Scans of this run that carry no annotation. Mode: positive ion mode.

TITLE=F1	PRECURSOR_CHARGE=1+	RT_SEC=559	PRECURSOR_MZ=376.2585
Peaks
209.175=0.098
292.295=0.065
293.187=1.000
302.179=0.540
358.217=0.692
359.352=0.031

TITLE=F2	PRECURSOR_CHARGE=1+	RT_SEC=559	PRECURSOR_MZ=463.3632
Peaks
376.352=1.000
403.210=0.040
405.386=0.033
407.144=0.355
445.346=0.090
446.222=0.105

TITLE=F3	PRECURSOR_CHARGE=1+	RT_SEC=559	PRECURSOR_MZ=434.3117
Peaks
98.984=0.037
106.895=0.051
109.849=0.032
115.075=0.505
123.116=0.039
129.091=0.408
137.131=0.034
210.184=0.081
227.211=0.072
249.159=0.156
260.918=0.032
266.188=0.037
319.297=0.034
333.138=0.040
334.726=0.087
350.242=0.767
353.830=0.033
376.258=0.755
416.289=1.000
434.312=0.240

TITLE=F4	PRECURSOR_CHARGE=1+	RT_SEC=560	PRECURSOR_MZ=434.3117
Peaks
323.131=0.041
334.803=0.088
350.333=0.036
376.284=0.308
388.312=0.033
389.289=0.086
416.360=1.000
417.277=0.569

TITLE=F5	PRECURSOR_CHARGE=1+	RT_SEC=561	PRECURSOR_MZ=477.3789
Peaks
102.102=1.000
364.264=0.039
376.282=0.234
377.344=0.051
390.326=0.046
417.282=0.036
419.351=0.063
439.346=0.891
440.348=0.120
441.322=0.174
442.268=0.048
445.279=0.038
458.432=0.031
459.363=0.210
460.307=0.180
468.275=0.037

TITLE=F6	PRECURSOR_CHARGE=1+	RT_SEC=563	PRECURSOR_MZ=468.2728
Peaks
179.146=0.060
195.117=0.070
223.237=0.064
235.134=0.066
237.272=0.066
255.163=0.058
279.227=0.069
282.275=0.080
309.245=0.064
334.329=0.058
337.243=0.110
338.418=0.079
365.337=0.065
366.318=0.071
367.269=0.067
370.184=0.067
379.368=0.082
393.318=0.096
394.336=0.113
405.375=0.142
407.372=0.187
408.331=0.255
409.366=0.341
410.411=0.828
412.243=0.069
419.363=0.065
423.425=0.116
432.402=0.100
433.371=0.181
435.305=0.116
436.319=0.191
438.430=0.058
449.414=0.463
450.317=1.000
451.284=0.712
459.233=0.106

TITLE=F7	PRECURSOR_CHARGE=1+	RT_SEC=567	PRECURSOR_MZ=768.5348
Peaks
357.276=0.123
381.308=0.214
391.113=0.144
461.269=0.126
481.416=0.099
485.167=0.092
508.386=0.092
519.423=0.116
524.402=0.114
536.702=0.134
541.715=0.102
582.354=0.211
583.473=0.204
595.366=0.132
605.146=0.152
614.659=0.095
627.758=0.143
638.479=0.157
647.333=0.093
649.417=0.145
663.531=0.092
671.320=0.141
680.529=0.114
681.689=0.132
687.553=0.130
696.404=0.128
708.525=0.125
710.869=0.384
724.501=0.221
733.638=0.435
736.418=0.469
738.971=0.099
741.386=0.134
750.557=1.000
751.473=0.816
759.503=0.189

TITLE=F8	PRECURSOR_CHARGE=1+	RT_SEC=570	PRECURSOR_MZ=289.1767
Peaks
106.118=0.215
107.086=0.042
123.129=0.037
135.133=0.053
149.073=0.263
161.187=0.030
165.122=0.038
167.159=0.134
171.191=0.047
175.146=0.032
177.215=0.044
189.210=0.074
191.210=0.060
201.228=0.063
203.244=0.060
205.169=0.067
213.207=0.031
215.176=0.113
217.243=0.034
219.165=0.068
227.289=0.078
228.191=0.033
229.213=0.174
231.215=0.127
233.136=0.131
243.199=0.173
245.227=0.103
247.207=0.091
253.173=0.106
257.204=0.099
259.227=0.253
261.238=0.232
270.286=0.091
271.237=1.000
272.280=0.109

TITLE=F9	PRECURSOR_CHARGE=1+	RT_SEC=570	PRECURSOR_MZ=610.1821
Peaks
149.045=0.165
167.055=0.045
221.084=0.252
239.095=0.153
266.999=0.035
281.051=0.127
285.009=0.280
299.061=0.211
344.976=0.044
355.069=1.000
400.984=0.109
415.036=0.094
418.994=0.071

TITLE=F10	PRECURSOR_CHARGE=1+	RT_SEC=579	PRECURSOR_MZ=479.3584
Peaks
102.128=0.167
103.131=0.081
161.036=0.117
163.052=0.333
165.067=0.053
179.046=0.322
189.031=0.037
193.062=0.610
245.093=0.037
273.029=0.047
308.196=0.196
367.070=0.081
374.243=0.125
392.253=0.325
423.133=1.000
447.169=0.086

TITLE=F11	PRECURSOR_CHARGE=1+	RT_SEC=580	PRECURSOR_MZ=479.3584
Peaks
392.297=1.000
393.267=0.032
423.174=0.709
447.239=0.125
461.296=0.041

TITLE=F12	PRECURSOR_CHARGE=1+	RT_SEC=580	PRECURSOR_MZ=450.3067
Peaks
195.136=0.039
308.196=0.588
374.243=0.401
376.258=0.098
377.262=0.428
392.253=1.000
450.303=0.096

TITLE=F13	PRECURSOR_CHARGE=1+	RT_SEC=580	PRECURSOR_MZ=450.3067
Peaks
376.330=0.213
377.322=0.125
392.250=1.000
405.320=0.049
432.340=0.077
433.257=0.043

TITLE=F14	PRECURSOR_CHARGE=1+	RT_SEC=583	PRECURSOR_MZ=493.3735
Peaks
102.109=0.916
118.108=0.120
338.304=0.075
379.312=0.035
380.276=0.746
381.270=0.515
392.254=1.000
393.211=0.051
417.397=0.036
433.276=0.076
435.355=0.112
447.279=0.032
457.319=0.040
461.348=0.071
474.409=0.032
475.378=0.236
476.293=0.171
477.353=0.036

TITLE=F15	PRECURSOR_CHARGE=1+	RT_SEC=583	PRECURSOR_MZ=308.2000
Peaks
102.091=0.041
207.112=0.563
224.139=0.366
225.123=0.022
290.187=0.040
291.170=0.029
308.197=1.000

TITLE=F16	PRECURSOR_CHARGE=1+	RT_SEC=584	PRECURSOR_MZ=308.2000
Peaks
207.079=1.000
207.777=0.085
224.139=0.503
225.070=0.129
270.902=0.032
290.228=0.160
291.172=0.161

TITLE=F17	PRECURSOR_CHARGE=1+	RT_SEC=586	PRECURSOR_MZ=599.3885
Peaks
159.044=0.034
166.164=0.040
184.122=0.563
216.124=0.563
298.227=1.000
302.223=0.251
385.321=0.227
459.348=0.106
467.410=0.343
499.360=0.785

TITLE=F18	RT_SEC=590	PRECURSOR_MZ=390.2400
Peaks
223.170=0.040
288.203=0.033
289.171=0.058
306.196=1.000
307.161=0.178
333.174=0.091
334.205=0.065
362.287=0.055
372.284=0.125

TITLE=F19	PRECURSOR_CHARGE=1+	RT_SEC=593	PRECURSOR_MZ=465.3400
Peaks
308.196=0.667
374.242=0.419
392.253=1.000

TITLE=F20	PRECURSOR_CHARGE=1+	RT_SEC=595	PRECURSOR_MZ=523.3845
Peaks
132.130=1.000
385.327=0.033
392.362=0.089
436.372=0.042
463.309=0.088
465.380=0.111
477.525=0.036
487.369=0.036
491.399=0.101
505.437=0.278
506.359=0.052

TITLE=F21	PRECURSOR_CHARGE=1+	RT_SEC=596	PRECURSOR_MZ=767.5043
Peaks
177.081=0.031
308.280=0.032
374.297=0.091
375.348=0.036
376.341=0.171
381.249=0.085
392.284=1.000
409.178=0.069
489.389=0.041
503.406=0.040
637.580=0.042
668.610=0.083
669.512=0.392
690.501=0.069
693.829=0.052
707.212=0.076
708.722=0.067
709.536=0.067
731.411=0.050
732.618=0.060
735.577=0.063
749.450=0.403
750.364=0.222

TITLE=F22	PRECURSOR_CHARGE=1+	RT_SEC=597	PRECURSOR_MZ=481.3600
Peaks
345.236=0.036
392.306=0.267
393.307=1.000
394.330=0.958
395.319=0.031
421.352=0.034
423.289=0.031
424.239=0.039
425.284=0.060
449.353=0.046
462.658=0.052
463.386=0.152

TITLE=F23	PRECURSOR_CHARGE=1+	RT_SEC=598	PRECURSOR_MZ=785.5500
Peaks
199.172=0.680
301.263=0.253
374.324=0.203
375.419=0.149
385.290=0.158
392.341=0.603
393.384=0.708
394.324=0.576
399.302=0.435
405.204=0.155
502.364=0.670
508.432=0.243
513.261=0.141
521.534=0.217
522.378=0.312
548.118=0.157
578.505=0.321
585.530=0.152
600.672=0.492
635.690=0.352
653.474=0.188
680.213=0.171
685.555=0.159
687.542=0.229
698.680=0.256
708.491=0.367
721.545=0.217
725.388=0.469
727.542=0.184
741.396=0.228
753.506=0.193
755.598=0.147
767.451=0.894
768.208=0.359
768.847=1.000
777.029=0.384

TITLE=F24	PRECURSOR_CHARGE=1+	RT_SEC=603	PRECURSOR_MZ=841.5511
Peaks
383.278=0.045
390.427=0.046
450.175=0.153
455.405=0.048
485.443=0.042
592.293=0.045
611.548=0.063
633.468=0.089
635.147=0.046
641.777=0.052
655.658=0.106
656.651=1.000
657.573=0.092
659.369=0.044
711.606=0.080
735.737=0.048
739.477=0.050
741.469=0.058
743.600=0.055
751.482=0.052
753.606=0.049
754.889=0.061
765.589=0.065
780.688=0.043
781.586=0.085
783.329=0.107
792.495=0.059
800.657=0.053
805.403=0.071
806.684=0.061
807.963=0.093
811.603=0.056
816.550=0.052
823.620=0.227
824.659=0.174
833.262=0.067

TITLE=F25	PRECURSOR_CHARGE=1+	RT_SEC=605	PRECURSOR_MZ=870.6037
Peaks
223.143=0.058
276.207=0.076
305.283=0.074
323.335=0.246
375.275=0.059
429.277=0.058
484.302=0.067
505.381=0.069
566.448=0.077
568.878=0.069
585.669=0.136
594.210=0.060
605.306=0.063
625.459=0.068
646.418=0.061
661.356=0.086
684.462=0.106
685.735=0.558
702.949=0.074
753.472=0.061
766.143=0.144
767.638=0.083
780.530=0.227
783.796=0.161
796.724=0.126
803.613=1.000
810.367=0.243
811.462=0.107
812.847=0.087
816.569=0.091
821.609=0.222
825.518=0.070
835.495=0.320
839.518=0.252
852.580=0.349
853.658=0.308

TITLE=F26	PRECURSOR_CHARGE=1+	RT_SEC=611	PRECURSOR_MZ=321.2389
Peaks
220.102=0.057
221.151=0.203
245.215=0.053
251.146=1.000
263.186=0.049
285.261=0.034
291.255=0.031
303.226=0.247

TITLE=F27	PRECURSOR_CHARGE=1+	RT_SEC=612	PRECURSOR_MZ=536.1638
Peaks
144.138=0.039
147.065=0.032
149.044=0.607
167.055=0.182
181.026=0.049
221.084=0.100
223.063=0.078
225.042=0.069
239.094=0.066
281.050=0.606
299.061=1.000
326.965=0.064
341.017=0.076
344.975=0.302
359.028=0.131
411.096=0.075
412.099=0.050
415.035=0.173

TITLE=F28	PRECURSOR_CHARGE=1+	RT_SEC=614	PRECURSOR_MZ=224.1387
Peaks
85.102=0.034
98.138=0.033
109.136=0.038
122.137=0.039
123.104=0.034
124.083=0.036
125.111=0.036
141.031=0.083
142.077=0.030
147.164=0.045
148.040=0.060
149.146=0.060
150.099=0.079
153.152=0.042
154.101=0.031
163.125=0.047
164.121=0.088
165.192=0.074
166.136=0.089
177.208=0.040
178.185=0.083
180.147=0.038
181.155=0.070
195.241=0.040
206.172=0.647
207.085=0.451
208.034=1.000
209.032=0.065
210.099=0.141

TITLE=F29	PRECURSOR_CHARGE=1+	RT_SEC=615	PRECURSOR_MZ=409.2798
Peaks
109.100=0.708
306.067=0.617
319.689=0.628
330.363=0.723
357.278=1.000
374.309=0.975

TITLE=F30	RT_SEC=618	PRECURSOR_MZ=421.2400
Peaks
319.176=0.708
337.174=0.128
375.332=0.064
376.252=1.000
376.857=0.056
403.293=0.049

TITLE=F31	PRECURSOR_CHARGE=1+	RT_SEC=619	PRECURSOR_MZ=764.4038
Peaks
287.126=0.086
301.146=0.535
315.139=0.132
487.267=0.501
501.293=0.849
579.666=0.050
615.278=0.063
629.393=0.138
687.412=1.000
746.695=0.084
747.496=0.146
755.525=0.037

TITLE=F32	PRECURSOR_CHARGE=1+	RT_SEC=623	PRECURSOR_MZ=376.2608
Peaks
209.144=0.106
290.246=0.051
291.236=0.208
292.206=0.164
293.208=1.000
302.212=0.507
319.235=0.058
357.305=0.096
358.320=0.630

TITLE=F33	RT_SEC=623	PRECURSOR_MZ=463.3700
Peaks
102.128=0.086
136.052=0.061
376.259=1.000
406.127=0.063
407.130=0.165
463.365=0.364

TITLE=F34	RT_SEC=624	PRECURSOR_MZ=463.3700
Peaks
361.351=0.031
362.411=0.050
376.316=1.000
377.253=0.042
390.372=0.048
403.258=0.066
405.290=0.131
406.182=0.079
407.247=0.187
417.307=0.032
427.349=0.064
431.395=0.101
444.439=0.061
445.332=0.368
446.190=0.399

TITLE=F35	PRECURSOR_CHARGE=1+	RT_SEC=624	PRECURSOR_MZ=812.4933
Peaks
110.021=0.046
120.966=0.141
207.997=1.000
605.549=0.293
627.531=0.122

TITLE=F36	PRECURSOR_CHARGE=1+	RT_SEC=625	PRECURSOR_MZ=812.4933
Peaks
208.006=0.224
605.626=0.249
627.603=1.000
714.740=0.095
725.555=0.322
795.341=0.035

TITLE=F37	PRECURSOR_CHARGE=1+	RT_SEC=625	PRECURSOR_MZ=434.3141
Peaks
98.984=0.062
102.128=0.096
109.101=0.030
139.072=0.046
165.101=0.062
199.168=0.054
266.186=0.389
308.195=0.120
332.230=0.033
350.243=1.000
376.259=0.219
416.281=0.034

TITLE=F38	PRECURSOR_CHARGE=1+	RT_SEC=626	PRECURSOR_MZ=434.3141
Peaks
165.169=0.052
320.991=0.034
323.022=0.073
325.136=0.036
332.322=0.069
350.266=1.000
351.267=0.036
374.337=0.075
376.314=0.135
389.289=0.044
392.364=0.100
399.183=0.050
402.251=0.047
416.335=0.293
417.334=0.226
425.922=0.142

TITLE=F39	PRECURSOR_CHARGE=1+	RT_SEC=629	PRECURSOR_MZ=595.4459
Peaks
144.076=1.000
204.144=0.588
392.340=0.042
535.414=0.467
537.419=0.062
577.365=0.092
578.283=0.040

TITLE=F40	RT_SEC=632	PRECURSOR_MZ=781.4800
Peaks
302.055=0.086
390.277=1.000
392.285=0.241
493.448=0.077
504.446=0.141
537.988=0.079
565.980=0.078
575.109=0.077
596.656=0.093
651.718=0.166
662.368=0.086
667.494=0.097
677.588=0.092
679.529=0.078
683.694=0.279
688.940=0.111
691.356=0.089
694.596=0.082
703.413=0.084
704.624=0.177
705.651=0.107
709.224=0.123
717.129=0.091
718.553=0.081
721.425=0.153
723.176=0.121
723.868=0.129
745.748=0.197
746.528=0.117
748.630=0.079
749.524=0.078
751.368=0.090
763.514=0.632
764.609=0.507
766.762=0.147
773.305=0.204

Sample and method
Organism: Homo sapiens
Instrument: LTQ Orbitrap Velos
Preparation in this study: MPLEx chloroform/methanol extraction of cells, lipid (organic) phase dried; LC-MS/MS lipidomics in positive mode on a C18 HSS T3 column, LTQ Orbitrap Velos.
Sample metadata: method: lipidomics LC-MS/MS, HSST3 column, positive mode; time: 48 h; treatment: mock infection (control); material: primary lung fibroblasts
Data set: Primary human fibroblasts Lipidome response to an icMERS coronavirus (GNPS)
